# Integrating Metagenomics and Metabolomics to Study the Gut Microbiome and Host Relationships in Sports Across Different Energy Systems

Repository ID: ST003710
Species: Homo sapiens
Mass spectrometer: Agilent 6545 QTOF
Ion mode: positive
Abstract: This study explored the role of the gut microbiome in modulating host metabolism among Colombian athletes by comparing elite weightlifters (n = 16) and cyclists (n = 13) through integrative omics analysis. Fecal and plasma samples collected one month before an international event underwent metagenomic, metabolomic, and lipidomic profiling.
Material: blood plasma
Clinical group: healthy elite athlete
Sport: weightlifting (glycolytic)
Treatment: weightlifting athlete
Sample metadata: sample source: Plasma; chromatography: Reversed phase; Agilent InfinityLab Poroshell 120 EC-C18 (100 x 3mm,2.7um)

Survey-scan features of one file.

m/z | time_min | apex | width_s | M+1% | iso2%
121.040 | 13.43 | 1.7e3 | 23 | - | -
468.442 | 13.44 | 5.5e3 | 5 | 50 | -
583.325 | 13.44 | 3.7e3 | 8 | 31 | -
776.573 | 13.44 | 2.7e3 | 6 | 39 | -
834.645 | 13.44 | 1.4e3 | 14 | - | -
921.460 | 13.44 | 1.2e3 | 16 | - | -
93.956 | 13.46 | 1.8e3 | 67 | - | -
158.154 | 13.46 | 1.3e3 | 27 | - | -
592.470 | 13.48 | 1.8e3 | 59 | - | -
150.027 | 13.48 | 1.4e3 | 11 | - | -
863.507 | 13.48 | 1.3e3 | 12 | - | -
416.365 | 13.48 | 1.2e3 | 9 | - | -
503.335 | 13.49 | 4.2e3 | 5 | 34 | -
219.175 | 13.49 | 2.5e3 | 8 | - | -
177.128 | 13.49 | 2.0e3 | 16 | - | -
114.091 | 13.49 | 1.8e3 | 35 | - | -
261.222 | 13.49 | 1.8e3 | 9 | - | -
341.306 | 13.49 | 1.8e3 | 12 | - | -
121.072 | 13.49 | 1.3e3 | 15 | - | -
311.201 | 13.51 | 4.9e3 | 5 | - | -
97.101 | 13.51 | 3.7e3 | 7 | - | -
572.369 | 13.51 | 2.7e3 | 5 | - | -
101.060 | 13.51 | 2.4e3 | 7 | - | -
818.552 | 13.51 | 2.3e3 | 4 | - | -
281.051 | 13.51 | 2.3e3 | 5 | - | -
131.085 | 13.51 | 2.2e3 | 12 | - | -
736.519 | 13.51 | 1.7e3 | 10 | - | -
346.009 | 13.51 | 1.6e3 | 45 | - | -
239.149 | 13.51 | 1.4e3 | 7 | - | -
81.070 | 13.51 | 1.3e3 | 13 | - | -
149.046 | 13.51 | 1.3e3 | 14 | - | -
688.522 | 13.53 | 5.4e3 | 5 | 37 | -
157.123 | 13.53 | 3.1e3 | 8 | - | -
287.222 | 13.53 | 2.9e3 | 5 | - | -
167.107 | 13.53 | 2.8e3 | 4 | - | -
97.065 | 13.53 | 2.3e3 | 10 | - | -
55.055 | 13.53 | 2.3e3 | 17 | - | -
507.366 | 13.54 | 3.7e3 | 5 | - | -
98.972 | 13.54 | 1.6e3 | 42 | - | -
75.954 | 13.54 | 1.3e3 | 65 | - | -
505.351 | 13.56 | 8.7e3 | 5 | - | -
228.232 | 13.56 | 3.7e3 | 5 | - | -
467.371 | 13.56 | 1.9e3 | 5 | - | -
118.967 | 13.56 | 1.8e3 | 23 | - | -
163.147 | 13.56 | 1.6e3 | 5 | - | -
341.288 | 13.56 | 1.5e3 | 27 | - | -
521.324 | 13.56 | 1.4e3 | 4 | - | -
428.337 | 13.56 | 1.3e3 | 12 | - | -
132.102 | 13.56 | 1.2e3 | 35 | - | -
644.495 | 13.58 | 5.5e3 | 5 | 44 | -
223.170 | 13.58 | 4.9e3 | 4 | - | -
450.319 | 13.58 | 4.0e3 | 9 | - | -
774.523 | 13.58 | 2.5e3 | 4 | - | -
511.321 | 13.58 | 1.5e3 | 21 | - | -
483.275 | 13.59 | 2.3e3 | 4 | - | -
310.207 | 13.59 | 2.2e3 | 9 | - | -
648.468 | 13.59 | 1.7e3 | 27 | - | -
102.954 | 13.59 | 1.5e3 | 23 | - | -
600.469 | 13.61 | 7.4e3 | 5 | 35 | -
199.170 | 13.61 | 5.0e3 | 6 | - | -
552.403 | 13.62 | 4.9e3 | 4 | 55 | -
344.317 | 13.62 | 3.1e3 | 3 | - | -
386.382 | 13.62 | 1.8e3 | 50 | - | -
480.339 | 13.62 | 1.3e3 | 16 | - | -
730.494 | 13.64 | 2.5e3 | 4 | - | -
574.265 | 13.64 | 2.1e3 | 19 | 47 | -
602.430 | 13.64 | 1.7e3 | 6 | - | -
672.490 | 13.64 | 1.6e3 | 21 | - | -
556.442 | 13.66 | 8.1e3 | 6 | 40 | -
579.221 | 13.66 | 2.3e3 | 10 | - | -
163.076 | 13.66 | 2.1e3 | 20 | - | -
533.379 | 13.67 | 2.1e3 | 14 | - | -
502.331 | 13.67 | 1.7e3 | 24 | - | -
924.488 | 13.67 | 1.4e3 | 35 | - | -
532.374 | 13.69 | 3.7e3 | 6 | - | -
580.418 | 13.69 | 2.2e3 | 10 | 91 | -
798.626 | 13.69 | 1.5e3 | 15 | - | -
560.414 | 13.69 | 1.4e3 | 15 | - | -
561.414 | 13.71 | 3.2e3 | 5 | - | -
862.501 | 13.71 | 1.5e3 | 27 | - | -
425.215 | 13.72 | 4.3e3 | 6 | - | -
558.404 | 13.72 | 3.6e3 | 8 | 65 | -
451.364 | 13.72 | 2.8e3 | 5 | - | -
139.003 | 13.72 | 2.4e3 | 8 | - | -
530.357 | 13.72 | 2.2e3 | 5 | - | -
524.414 | 13.72 | 1.5e3 | 10 | - | -
805.612 | 13.72 | 1.4e3 | 7 | - | -
692.496 | 13.72 | 1.4e3 | 14 | - | -
86.941 | 13.72 | 1.4e3 | 12 | - | -
361.222 | 13.72 | 1.3e3 | 13 | - | -
481.351 | 13.74 | 7.2e3 | 4 | - | -
399.326 | 13.74 | 4.4e3 | 7 | - | -
129.018 | 13.74 | 3.7e3 | 6 | - | -
319.300 | 13.74 | 3.6e3 | 8 | - | -
339.272 | 13.74 | 2.9e3 | 8 | - | -
111.008 | 13.74 | 2.1e3 | 7 | - | -
380.317 | 13.74 | 1.8e3 | 10 | - | -
403.360 | 13.74 | 1.7e3 | 23 | - | -
516.390 | 13.74 | 1.4e3 | 6 | - | -
628.463 | 13.74 | 1.2e3 | 16 | - | -
812.555 | 13.74 | 1.2e3 | 26 | - | -
376.319 | 13.76 | 6.7e3 | 7 | 28 | -
424.363 | 13.76 | 5.2e3 | 6 | - | -
536.391 | 13.76 | 4.7e3 | 7 | 46 | -
568.459 | 13.76 | 4.5e3 | 5 | - | -
407.337 | 13.76 | 3.9e3 | 6 | 31 | -
479.372 | 13.76 | 3.7e3 | 4 | 41 | -
886.517 | 13.76 | 1.6e3 | 17 | - | -
341.285 | 13.76 | 1.4e3 | 14 | - | -
319.285 | 13.77 | 4.6e3 | 5 | - | -
538.388 | 13.77 | 4.6e3 | 8 | 37 | -
107.049 | 13.77 | 3.6e3 | 6 | - | -
297.241 | 13.77 | 2.7e3 | 8 | - | -
380.337 | 13.77 | 2.0e3 | 8 | - | -
807.633 | 13.77 | 1.5e3 | 43 | - | -
815.633 | 13.77 | 1.3e3 | 8 | - | -
341.266 | 13.77 | 1.3e3 | 6 | - | -
59.931 | 13.79 | 2.4e3 | 76 | - | -
838.553 | 13.79 | 2.3e3 | 10 | - | -
372.254 | 13.79 | 2.2e3 | 4 | - | -
445.332 | 13.79 | 2.1e3 | 15 | - | -
205.123 | 13.79 | 1.9e3 | 9 | - | -
922.457 | 13.79 | 1.8e3 | 23 | - | -
391.188 | 13.79 | 1.8e3 | 4 | - | -
62.929 | 13.79 | 1.8e3 | 17 | - | -
863.501 | 13.79 | 1.4e3 | 9 | - | -
386.233 | 13.81 | 6.1e3 | 4 | - | -
514.880 | 13.81 | 2.2e3 | 5 | - | -
617.475 | 13.81 | 2.1e3 | 22 | - | -
489.355 | 13.82 | 2.9e3 | 11 | - | -
514.378 | 13.82 | 2.0e3 | 10 | - | -
604.443 | 13.82 | 1.9e3 | 27 | - | -
298.365 | 13.82 | 1.6e3 | 20 | - | -
121.072 | 13.82 | 1.5e3 | 22 | - | -
414.763 | 13.82 | 1.3e3 | 6 | - | -
449.364 | 13.84 | 3.6e3 | 5 | - | -
480.426 | 13.84 | 2.0e3 | 12 | - | -
718.585 | 13.84 | 1.7e3 | 16 | - | -
122.054 | 13.84 | 1.5e3 | 28 | - | -
896.451 | 13.84 | 1.5e3 | 37 | - | -
591.459 | 13.84 | 1.3e3 | 43 | - | -
880.479 | 13.86 | 5.4e3 | 43 | - | -
794.527 | 13.86 | 2.2e3 | 8 | - | -
717.556 | 13.86 | 2.1e3 | 41 | - | -
492.364 | 13.86 | 2.1e3 | 10 | - | -
485.382 | 13.86 | 2.1e3 | 15 | - | -
195.122 | 13.86 | 1.9e3 | 30 | - | -
889.529 | 13.86 | 1.8e3 | 44 | - | -
416.367 | 13.86 | 1.3e3 | 24 | - | -
158.154 | 13.86 | 1.3e3 | 10 | - | -
456.406 | 13.87 | 4.9e3 | 4 | - | -
299.258 | 13.87 | 2.0e3 | 36 | - | -
282.252 | 13.87 | 1.9e3 | 19 | - | -
930.493 | 13.87 | 1.8e3 | 31 | 75 | -
466.362 | 13.87 | 1.7e3 | 12 | - | -
277.217 | 13.87 | 1.6e3 | 27 | - | -
921.454 | 13.87 | 1.5e3 | 26 | - | -
785.704 | 13.87 | 1.4e3 | 7 | - | -
300.290 | 13.89 | 7.7e3 | 4 | - | -
507.272 | 13.89 | 7.5e3 | 4 | 28 | -
507.366 | 13.89 | 6.0e3 | 11 | - | -
523.245 | 13.89 | 6.0e3 | 4 | - | -
133.101 | 13.89 | 5.4e3 | 6 | - | -
467.373 | 13.89 | 2.7e3 | 7 | - | -
502.322 | 13.89 | 2.5e3 | 6 | - | -
189.113 | 13.89 | 2.4e3 | 5 | - | -
337.201 | 13.89 | 1.8e3 | 4 | - | -
730.539 | 13.89 | 1.7e3 | 57 | - | -
743.613 | 13.89 | 1.6e3 | 8 | - | -
725.558 | 13.89 | 1.5e3 | 28 | - | -
461.324 | 13.89 | 1.4e3 | 21 | - | -
380.316 | 13.89 | 1.4e3 | 4 | - | -
690.562 | 13.89 | 1.3e3 | 24 | - | -
570.457 | 13.89 | 1.2e3 | 8 | - | -
884.498 | 13.91 | 3.2e3 | 38 | - | -
816.640 | 13.91 | 2.0e3 | 30 | - | -
909.511 | 13.91 | 1.7e3 | 42 | - | -
866.533 | 13.91 | 1.3e3 | 9 | - | -
531.368 | 13.92 | 3.1e3 | 5 | - | -
750.501 | 13.92 | 2.9e3 | 8 | 65 | -
621.499 | 13.92 | 2.7e3 | 18 | - | -
485.322 | 13.92 | 2.7e3 | 10 | - | -
720.555 | 13.92 | 1.3e3 | 17 | - | -
724.517 | 13.92 | 1.3e3 | 6 | - | -
779.541 | 13.92 | 1.3e3 | 24 | - | -
577.482 | 13.92 | 1.3e3 | 8 | - | -
361.365 | 13.92 | 1.3e3 | 9 | - | -
521.420 | 13.94 | 2.3e3 | 4 | - | -
150.027 | 13.94 | 1.5e3 | 25 | - | -
448.349 | 13.94 | 1.4e3 | 35 | - | -
223.169 | 13.94 | 1.4e3 | 9 | - | -
890.526 | 13.94 | 1.3e3 | 46 | - | -
249.185 | 13.94 | 1.2e3 | 9 | - | -
536.407 | 13.95 | 5.4e3 | 7 | 32 | -
797.589 | 13.95 | 2.0e3 | 26 | - | -
781.618 | 13.95 | 1.8e3 | 45 | - | -
449.326 | 13.95 | 1.7e3 | 5 | - | -
878.476 | 13.95 | 1.3e3 | 27 | - | -
904.479 | 13.97 | 6.2e3 | 45 | 67 | -
479.370 | 13.97 | 2.7e3 | 4 | - | -
744.643 | 13.97 | 1.5e3 | 9 | - | -
848.547 | 13.97 | 1.4e3 | 4 | - | -
675.543 | 13.97 | 1.3e3 | 19 | - | -
473.363 | 13.97 | 1.3e3 | 18 | - | -
865.493 | 13.97 | 1.3e3 | 13 | - | -
798.635 | 13.97 | 1.3e3 | 15 | - | -
828.549 | 13.97 | 1.3e3 | 11 | - | -
478.352 | 13.97 | 1.2e3 | 7 | - | -
478.330 | 13.99 | 3.9e3 | 113 | - | -
796.527 | 13.99 | 3.6e3 | 50 | - | -
706.474 | 13.99 | 3.4e3 | 7 | 50 | -
463.342 | 13.99 | 2.5e3 | 18 | - | -
123.117 | 13.99 | 2.2e3 | 8 | - | -
491.374 | 13.99 | 1.8e3 | 8 | - | -
907.495 | 13.99 | 1.7e3 | 38 | - | -
815.632 | 13.99 | 1.4e3 | 14 | - | -
715.576 | 13.99 | 1.3e3 | 21 | - | -
513.355 | 13.99 | 1.2e3 | 7 | - | -
100.957 | 14.00 | 6.4e3 | 128 | - | -
809.648 | 14.00 | 4.6e3 | 40 | - | -
429.339 | 14.00 | 3.2e3 | 7 | - | -
406.330 | 14.00 | 2.4e3 | 44 | - | -
822.537 | 14.00 | 2.2e3 | 48 | - | -
920.453 | 14.00 | 2.2e3 | 45 | - | -
319.299 | 14.00 | 1.6e3 | 5 | - | -
707.541 | 14.00 | 1.3e3 | 39 | - | -
742.623 | 14.00 | 1.3e3 | 8 | - | -
377.343 | 14.00 | 1.3e3 | 10 | - | -
450.320 | 14.02 | 7.6e3 | 6 | - | -
428.339 | 14.02 | 6.1e3 | 7 | - | -
790.580 | 14.02 | 4.8e3 | 20 | - | -
509.383 | 14.02 | 2.8e3 | 6 | - | -
102.955 | 14.02 | 1.9e3 | 41 | - | -
104.107 | 14.04 | 1.4e3 | 6 | - | -
129.091 | 14.05 | 8.4e3 | 4 | - | -
107.086 | 14.05 | 6.8e3 | 5 | - | -
81.070 | 14.05 | 6.3e3 | 5 | - | -
123.081 | 14.05 | 5.9e3 | 4 | - | -
57.070 | 14.05 | 5.2e3 | 5 | - | -
333.170 | 14.05 | 5.0e3 | 4 | - | -
117.055 | 14.05 | 4.7e3 | 4 | - | -
120.057 | 14.05 | 4.4e3 | 5 | - | -
117.070 | 14.05 | 3.8e3 | 5 | - | -
134.127 | 14.05 | 3.7e3 | 4 | - | -
544.361 | 14.05 | 3.3e3 | 4 | 47 | -
662.448 | 14.05 | 3.3e3 | 7 | - | -
187.097 | 14.05 | 3.1e3 | 4 | - | -
251.129 | 14.05 | 3.0e3 | 9 | - | -
187.112 | 14.05 | 2.8e3 | 4 | - | -
102.091 | 14.05 | 2.7e3 | 7 | - | -
97.029 | 14.05 | 2.7e3 | 4 | - | -
67.055 | 14.05 | 2.7e3 | 5 | - | -
99.044 | 14.05 | 2.6e3 | 4 | - | -
93.070 | 14.05 | 2.4e3 | 8 | - | -
273.185 | 14.05 | 2.4e3 | 6 | - | -
221.117 | 14.05 | 2.3e3 | 5 | - | -
83.049 | 14.05 | 2.2e3 | 4 | - | -
584.489 | 14.05 | 1.6e3 | 8 | - | -
109.065 | 14.07 | 8.5e3 | 5 | - | -
587.216 | 14.07 | 7.4e3 | 4 | - | -
77.039 | 14.07 | 6.0e3 | 6 | - | -
85.029 | 14.07 | 5.7e3 | 4 | - | -
169.086 | 14.07 | 5.6e3 | 4 | - | -
141.091 | 14.07 | 5.5e3 | 4 | - | -
135.080 | 14.07 | 5.0e3 | 5 | - | -
87.081 | 14.07 | 4.8e3 | 4 | - | -
194.118 | 14.07 | 4.6e3 | 32 | - | -
247.133 | 14.07 | 4.4e3 | 4 | - | -
341.398 | 14.07 | 4.4e3 | 6 | - | -
99.081 | 14.07 | 4.3e3 | 4 | - | -
83.086 | 14.07 | 3.9e3 | 5 | - | -
103.039 | 14.07 | 3.8e3 | 4 | - | -
55.055 | 14.07 | 3.4e3 | 5 | - | -
57.034 | 14.07 | 3.1e3 | 4 | - | -
97.065 | 14.07 | 3.0e3 | 4 | - | -
625.397 | 14.07 | 2.9e3 | 4 | - | -
150.113 | 14.07 | 2.8e3 | 7 | - | -
115.039 | 14.07 | 2.7e3 | 4 | - | -
143.107 | 14.07 | 2.7e3 | 7 | - | -
115.075 | 14.07 | 2.5e3 | 6 | - | -
60.045 | 14.07 | 2.5e3 | 4 | - | -
543.343 | 14.07 | 2.1e3 | 5 | - | -
79.054 | 14.07 | 2.0e3 | 6 | - | -
574.374 | 14.07 | 1.7e3 | 4 | - | -
131.085 | 14.07 | 1.7e3 | 7 | - | -
584.486 | 14.07 | 1.4e3 | 13 | - | -
511.286 | 14.09 | 2.0e3 | 4 | - | -
222.113 | 14.09 | 1.5e3 | 49 | - | -
118.097 | 14.09 | 1.5e3 | 20 | - | -
746.567 | 14.10 | 7.7e3 | 15 | 40 | 16
371.101 | 14.10 | 6.8e3 | 3 | - | -
281.052 | 14.10 | 6.5e3 | 5 | - | -
225.043 | 14.10 | 3.8e3 | 4 | - | -
114.091 | 14.10 | 1.6e3 | 15 | - | -
508.370 | 14.12 | 4.5e3 | 4 | - | -
447.347 | 14.12 | 4.1e3 | 36 | - | -
141.114 | 14.12 | 2.5e3 | 38 | - | -
520.311 | 14.12 | 2.1e3 | 4 | - | -
593.476 | 14.12 | 1.6e3 | 31 | - | -
590.454 | 14.12 | 1.4e3 | 9 | - | -
121.040 | 14.12 | 1.3e3 | 11 | - | -
716.520 | 14.12 | 1.3e3 | 13 | - | -
288.254 | 14.12 | 1.2e3 | 14 | - | -
702.538 | 14.14 | 7.8e3 | 8 | - | -
489.355 | 14.14 | 7.7e3 | 5 | - | -
449.363 | 14.14 | 6.5e3 | 5 | - | -
618.422 | 14.14 | 4.1e3 | 7 | 32 | -
299.259 | 14.14 | 3.7e3 | 5 | - | -
415.320 | 14.14 | 1.7e3 | 7 | - | -
263.237 | 14.15 | 3.4e3 | 8 | - | -
97.101 | 14.15 | 2.4e3 | 18 | - | -
298.366 | 14.15 | 1.5e3 | 9 | - | -
245.227 | 14.15 | 1.3e3 | 5 | - | -
344.263 | 14.17 | 4.8e3 | 6 | 31 | -
253.253 | 14.17 | 2.4e3 | 36 | - | -
716.558 | 14.17 | 1.7e3 | 11 | - | -
589.444 | 14.17 | 1.4e3 | 17 | - | -
720.561 | 14.17 | 1.3e3 | 17 | - | -
121.064 | 14.19 | 5.5e3 | 13 | - | -
251.046 | 14.19 | 4.5e3 | 4 | - | -
352.339 | 14.19 | 3.7e3 | 24 | - | -
868.521 | 14.19 | 1.3e3 | 33 | - | -
371.102 | 14.20 | 8.4e3 | 4 | 27 | -
297.082 | 14.20 | 8.1e3 | 5 | 31 | -
374.304 | 14.20 | 7.0e3 | 7 | 22 | -
465.357 | 14.20 | 6.7e3 | 6 | 37 | -
225.043 | 14.20 | 5.4e3 | 4 | - | -
445.120 | 14.20 | 4.4e3 | 5 | - | -
425.364 | 14.20 | 4.2e3 | 5 | - | -
224.065 | 14.20 | 4.0e3 | 9 | - | -
149.045 | 14.20 | 3.6e3 | 5 | - | -
355.070 | 14.20 | 3.4e3 | 3 | - | -
485.355 | 14.20 | 2.9e3 | 12 | - | -
575.396 | 14.20 | 2.6e3 | 6 | - | -
207.032 | 14.20 | 2.6e3 | 9 | - | -
468.387 | 14.20 | 1.8e3 | 17 | - | -
74.938 | 14.20 | 1.6e3 | 26 | - | -
720.590 | 14.20 | 1.5e3 | 9 | - | -
864.500 | 14.20 | 1.4e3 | 10 | - | -
410.348 | 14.20 | 1.4e3 | 14 | - | -
899.497 | 14.20 | 1.3e3 | 8 | - | -
878.480 | 14.20 | 1.3e3 | 20 | - | -
501.394 | 14.22 | 7.8e3 | 5 | - | -
279.232 | 14.22 | 7.1e3 | 7 | - | -
335.295 | 14.22 | 6.5e3 | 8 | - | -
541.387 | 14.22 | 5.5e3 | 4 | - | -
574.396 | 14.22 | 3.5e3 | 8 | - | -
519.404 | 14.22 | 3.4e3 | 6 | - | -
521.421 | 14.22 | 3.1e3 | 4 | - | -
781.620 | 14.22 | 2.3e3 | 10 | - | -
153.091 | 14.22 | 2.0e3 | 5 | - | -
277.217 | 14.22 | 1.9e3 | 8 | - | -
352.357 | 14.22 | 1.8e3 | 16 | - | -
860.509 | 14.22 | 1.4e3 | 9 | - | -
866.507 | 14.22 | 1.3e3 | 10 | - | -
797.589 | 14.24 | 3.0e3 | 18 | - | -
336.298 | 14.24 | 2.8e3 | 6 | - | -
104.062 | 14.24 | 2.2e3 | 5 | - | -
223.170 | 14.24 | 2.1e3 | 5 | - | -
524.452 | 14.24 | 1.4e3 | 14 | - | -
405.204 | 14.25 | 3.3e3 | 3 | - | -
205.123 | 14.25 | 3.2e3 | 3 | - | -
764.523 | 14.25 | 1.7e3 | 64 | - | -
921.458 | 14.25 | 1.3e3 | 16 | - | -
400.249 | 14.27 | 5.8e3 | 5 | - | -
557.381 | 14.27 | 1.7e3 | 17 | - | -
535.401 | 14.27 | 1.4e3 | 14 | - | -
314.270 | 14.28 | 3.7e3 | 4 | - | -
848.595 | 14.28 | 3.6e3 | 6 | - | -
530.369 | 14.28 | 2.4e3 | 6 | - | -
283.176 | 14.28 | 2.2e3 | 9 | - | -
132.102 | 14.28 | 1.9e3 | 18 | - | -
118.967 | 14.28 | 1.8e3 | 41 | - | -
791.626 | 14.28 | 1.4e3 | 13 | - | -
887.503 | 14.28 | 1.3e3 | 14 | - | -
433.368 | 14.28 | 1.3e3 | 17 | - | -
387.311 | 14.30 | 7.4e3 | 5 | - | -
509.381 | 14.30 | 5.4e3 | 4 | - | -
313.275 | 14.30 | 3.6e3 | 4 | - | -
862.504 | 14.30 | 1.8e3 | 40 | - | -
245.226 | 14.30 | 1.6e3 | 5 | - | -
371.228 | 14.30 | 1.4e3 | 8 | - | -
880.525 | 14.30 | 1.4e3 | 16 | - | -
105.033 | 14.30 | 1.3e3 | 18 | - | -
403.358 | 14.32 | 4.1e3 | 9 | - | -
326.306 | 14.32 | 3.7e3 | 5 | - | -
478.350 | 14.32 | 1.6e3 | 7 | - | -
505.331 | 14.32 | 1.4e3 | 6 | - | -
177.128 | 14.32 | 1.3e3 | 7 | - | -
734.606 | 14.32 | 1.2e3 | 9 | - | -
283.263 | 14.33 | 1.8e3 | 45 | - | -
504.344 | 14.33 | 1.6e3 | 14 | - | -
451.378 | 14.33 | 1.5e3 | 7 | - | -
549.411 | 14.33 | 1.3e3 | 8 | - | -
450.320 | 14.35 | 7.0e3 | 5 | 27 | -
336.327 | 14.35 | 6.0e3 | 6 | 20 | -
428.338 | 14.35 | 5.1e3 | 5 | - | -
463.341 | 14.35 | 2.6e3 | 10 | - | -
502.327 | 14.35 | 1.5e3 | 11 | - | -
719.538 | 14.35 | 1.4e3 | 11 | - | -
